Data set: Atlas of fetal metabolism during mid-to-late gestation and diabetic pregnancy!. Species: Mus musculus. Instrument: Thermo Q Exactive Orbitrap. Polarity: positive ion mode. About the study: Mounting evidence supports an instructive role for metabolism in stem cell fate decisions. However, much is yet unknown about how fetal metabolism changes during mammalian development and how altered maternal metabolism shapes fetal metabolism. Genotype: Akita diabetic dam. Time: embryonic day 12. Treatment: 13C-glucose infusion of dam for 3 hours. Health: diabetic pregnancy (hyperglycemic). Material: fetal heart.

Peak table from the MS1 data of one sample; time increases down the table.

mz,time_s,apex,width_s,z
219.982,1037,3.6e4,212,-
212.065,1037,2.2e4,27,-
218.895,1037,1.1e4,192,-
104.082,1037,5.7e3,41,-
232.190,1037,5.2e3,51,-
84.081,1037,4.4e3,51,-
226.179,1037,4.1e3,44,-
212.105,1041,4.6e4,61,-
212.053,1041,1.9e4,55,-
198.961,1041,1.1e4,137,-
212.069,1041,1.1e4,54,-
222.946,1041,6.4e3,175,-
321.912,1041,4.2e3,55,-
215.076,1044,1.1e4,317,-
340.028,1044,8.5e3,290,-
353.206,1044,5.2e3,27,-
212.174,1047,3.3e4,72,-
362.897,1047,1.3e4,62,-
294.055,1047,1.0e4,157,-
214.939,1047,8.5e3,86,-
161.998,1047,6.9e3,271,-
380.020,1047,6.6e3,106,-
384.904,1047,5.7e3,55,-
299.257,1047,4.5e3,41,-
129.066,1047,4.4e3,27,-
234.115,1047,4.2e3,27,-
212.062,1051,6.3e4,27,-
142.005,1051,2.8e4,164,-
212.111,1051,1.4e4,38,-
376.017,1051,6.5e3,34,-
278.927,1051,5.9e3,65,-
224.941,1051,5.9e3,51,-
198.149,1051,4.0e3,48,-
218.948,1054,3.2e4,116,-
334.048,1054,7.0e3,51,-
281.945,1054,6.6e3,130,-
118.006,1054,5.2e3,37,-
211.169,1054,4.9e3,69,-
159.101,1054,4.5e3,24,-
136.950,1058,2.5e4,209,-
260.911,1058,8.5e3,117,-
300.910,1058,5.6e3,55,-
240.918,1058,4.5e3,37,-
212.128,1061,6.7e4,38,-
212.013,1061,4.9e4,30,-
120.972,1061,4.6e4,246,1
162.929,1061,4.2e4,239,-
262.938,1061,1.2e4,82,-
126.052,1061,8.9e3,215,-
395.997,1061,8.3e3,127,-
118.100,1061,7.2e3,164,-
220.937,1061,6.4e3,62,-
160.930,1061,5.8e3,24,-
110.060,1061,5.3e3,113,-
164.920,1061,5.2e3,34,-
156.945,1061,4.5e3,30,-
203.955,1065,4.4e4,291,-
328.909,1065,1.1e4,41,-
406.886,1065,1.1e4,41,-
244.902,1065,8.9e3,55,-
200.950,1065,8.8e3,82,-
306.928,1065,8.6e3,117,-
121.019,1065,7.5e3,147,-
146.117,1065,7.4e3,318,-
260.879,1065,6.6e3,37,-
146.925,1065,5.5e3,14,-
162.045,1065,5.0e3,65,-
125.096,1065,5.0e3,141,-
140.971,1068,7.6e4,62,-
144.927,1068,6.6e4,51,-
256.058,1068,6.1e4,332,1
296.051,1068,3.0e4,51,-
228.950,1068,2.6e4,72,-
340.040,1068,1.9e4,51,-
264.933,1068,1.2e4,51,-
238.898,1068,8.4e3,291,-
188.027,1068,8.1e3,41,-
252.025,1068,7.8e3,51,-
284.867,1068,6.6e3,31,-
213.123,1068,5.2e3,44,-
78.956,1068,5.0e3,120,-
202.921,1071,1.1e5,47,-
186.944,1071,8.8e4,51,1
164.930,1071,6.2e4,54,-
206.943,1071,4.9e4,38,-
184.920,1071,3.0e4,34,-
184.961,1071,2.1e4,62,-
280.911,1071,1.2e4,44,-
284.920,1071,1.0e4,44,-
248.911,1071,6.4e3,20,-
255.068,1071,6.2e3,37,-
328.883,1071,5.9e3,24,-
346.882,1071,5.6e3,27,-
304.925,1071,4.6e3,24,-
108.081,1071,4.4e3,27,-
234.089,1071,4.4e3,72,-
226.936,1075,7.2e4,38,1
268.893,1075,6.5e4,38,-
292.907,1075,5.3e4,28,-
180.964,1075,4.0e4,41,-
